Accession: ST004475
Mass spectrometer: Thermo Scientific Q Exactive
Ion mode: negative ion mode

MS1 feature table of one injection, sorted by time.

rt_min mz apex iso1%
4.45 233.103 1.1e5 -
4.45 111.045 9.6e4 -
4.45 83.001 7.3e4 -
4.45 139.076 6.2e4 -
4.45 85.004 6.1e4 -
4.45 108.046 5.4e4 -
4.45 103.025 5.3e4 -
4.45 87.020 4.8e4 -
4.45 119.934 4.8e4 -
4.45 118.078 4.7e4 -
4.45 352.213 4.3e4 -
4.45 254.106 4.1e4 -
4.45 109.030 4.0e4 -
4.45 108.022 3.7e4 -
4.45 227.129 3.6e4 -
4.45 205.004 3.3e4 -
4.46 114.936 2.2e5 -
4.46 109.041 1.4e5 -
4.46 187.003 8.8e4 -
4.46 219.087 7.3e4 -
4.46 119.947 4.0e4 -
4.46 139.051 3.5e4 -
4.46 118.005 3.1e4 -
4.47 123.057 1.2e5 -
4.47 137.987 4.2e4 -
4.47 433.244 3.4e4 -
4.47 239.129 3.3e4 -
4.49 182.921 1.2e5 -
4.50 148.906 1.8e5 -
4.50 184.032 4.6e4 -
4.50 121.072 4.1e4 -
4.50 263.012 3.2e4 -
4.51 124.984 2.7e5 -
4.51 74.024 6.0e4 -
4.51 153.031 3.7e4 -
4.51 101.981 3.3e4 -
4.51 163.015 3.2e4 -
4.51 155.035 3.2e4 -
4.52 146.908 3.8e5 -
4.52 164.000 5.4e4 -
4.53 98.949 4.4e4 -
4.54 140.964 2.1e5 -
4.54 310.997 3.7e4 -
4.57 203.930 3.8e4 -
4.58 236.005 3.1e4 -
4.59 254.982 1.4e5 -
4.59 311.975 4.1e4 -
4.59 118.969 3.1e4 -
4.60 127.001 2.0e5 -
4.61 140.963 3.0e5 -
4.61 302.155 8.9e4 -
4.61 142.998 3.3e4 -
4.63 114.936 1.6e5 -
4.64 182.921 1.6e5 -
4.64 83.050 3.2e4 -
4.67 141.071 2.8e5 -
4.67 184.919 7.6e4 -
4.68 288.013 7.5e4 -
4.70 141.070 2.8e5 -
4.71 121.073 3.7e4 -
4.72 114.936 1.6e5 -
4.72 275.108 3.8e4 -
4.73 222.135 2.2e5 -
4.73 248.198 4.6e4 -
4.74 310.091 3.0e5 -
4.74 246.056 7.4e4 -
4.75 423.175 4.5e4 -
4.77 146.046 1.1e5 -
4.79 91.031 4.7e4 -
4.80 182.921 1.7e5 -
4.81 114.936 1.6e5 -
4.82 184.996 7.1e4 -
4.82 247.948 5.7e4 -
4.83 140.964 2.8e5 -
4.84 261.067 7.0e4 -
4.84 120.988 3.1e4 -
4.85 248.196 6.6e4 -
4.88 185.156 7.7e4 -
4.89 187.107 3.2e4 -
4.92 91.031 5.1e4 -
4.94 182.921 1.7e5 -
4.94 179.919 5.3e4 -
4.97 274.068 5.1e4 -
4.97 113.989 3.1e4 -
4.99 204.970 4.9e4 -
4.99 103.025 3.7e4 -
5.00 212.068 4.3e4 -
5.02 182.921 1.5e5 -
5.03 206.942 3.8e4 -
5.05 114.936 1.6e5 -
5.06 213.015 7.0e4 -
5.06 134.036 3.9e4 -
5.08 141.071 2.6e5 -
5.08 299.069 3.9e4 -
5.09 148.906 1.4e5 -
5.10 173.956 9.9e4 -
5.10 215.838 4.0e4 -
5.10 461.148 3.1e4 -
5.11 182.921 1.5e5 -
5.11 184.995 1.1e5 -
5.11 247.946 6.6e4 -
5.11 210.076 6.0e4 -
5.11 242.052 5.2e4 -
5.12 140.963 3.4e5 -
5.12 160.935 1.9e5 -
5.12 157.871 1.1e5 -
5.12 91.031 4.8e4 -
5.12 287.150 3.1e4 -
5.13 247.102 5.3e4 -
5.13 73.020 3.8e4 -
5.13 351.166 3.6e4 -
5.13 207.058 3.3e4 -
5.13 241.145 3.1e4 -
5.13 229.144 3.1e4 -
5.14 242.176 2.1e5 -
5.14 187.080 1.4e5 -
5.14 185.157 1.1e5 -
5.14 131.045 8.7e4 -
5.14 159.939 6.4e4 -
5.14 285.001 5.7e4 -
5.14 288.054 5.7e4 -
5.14 564.233 4.5e4 -
5.14 249.069 3.3e4 -
5.14 337.044 3.3e4 -
5.14 145.030 3.1e4 -
5.15 378.142 3.0e5 -
5.15 211.073 2.7e5 -
5.15 154.062 2.7e5 -
5.15 565.229 2.0e5 -
5.15 289.050 2.0e5 -
5.15 75.000 9.9e4 -
5.15 381.150 8.6e4 -
5.15 377.146 7.5e4 -
5.15 187.072 5.8e4 -
5.15 148.052 5.5e4 -
5.15 373.125 3.7e4 -
5.15 260.122 3.2e4 -
5.15 119.947 3.2e4 -
5.16 141.070 3.6e5 -
5.16 89.043 2.2e5 -
5.16 100.031 1.2e5 -
5.16 377.130 7.9e4 -
5.16 123.946 6.4e4 -
5.16 416.142 4.9e4 -
5.16 331.097 4.5e4 -
5.16 225.796 3.7e4 -
5.17 114.936 2.6e5 -
5.17 327.100 1.5e5 -
5.17 118.970 1.5e5 -
5.17 138.860 1.4e5 -
5.17 221.800 7.1e4 -
5.17 223.798 5.4e4 -
5.17 192.958 5.2e4 -
5.17 219.037 4.8e4 -
5.17 409.103 4.3e4 -
5.17 214.833 4.1e4 -
5.17 257.103 4.0e4 -
5.17 119.026 3.8e4 -
5.17 173.118 3.6e4 -
5.17 177.040 3.5e4 -
5.17 370.156 3.5e4 -
5.17 193.062 3.4e4 -
5.18 220.049 2.4e5 -
5.18 475.133 7.8e4 -
5.18 156.027 7.7e4 -
5.18 108.029 7.2e4 -
5.18 166.062 6.5e4 -
5.18 76.039 4.2e4 -
5.18 144.030 3.6e4 -
5.18 243.179 3.3e4 -
5.18 130.135 3.2e4 -
5.18 215.033 3.2e4 -
5.19 140.964 3.7e5 -
5.19 90.019 3.5e5 -
5.19 250.076 1.3e5 -
5.19 244.094 1.2e5 -
5.19 175.061 1.1e5 -
5.19 267.079 9.4e4 -
5.19 222.046 7.6e4 -
5.19 195.077 6.8e4 -
5.19 212.835 6.0e4 -
5.19 197.808 5.7e4 -
5.19 115.004 5.3e4 -
5.19 122.045 5.3e4 -
5.19 183.069 4.8e4 -
5.19 92.006 4.5e4 -
5.19 195.811 4.4e4 -
5.19 365.181 4.4e4 -
5.19 225.027 4.0e4 -
5.19 352.046 4.0e4 -
5.19 231.082 3.7e4 -
5.19 271.119 3.6e4 -
5.19 120.057 3.5e4 -
5.19 392.141 3.3e4 -
5.19 165.019 3.1e4 -
5.19 378.909 3.1e4 -
5.20 247.068 2.8e5 -
5.20 136.862 1.8e5 -
5.20 143.023 1.5e5 -
5.20 236.971 9.1e4 -
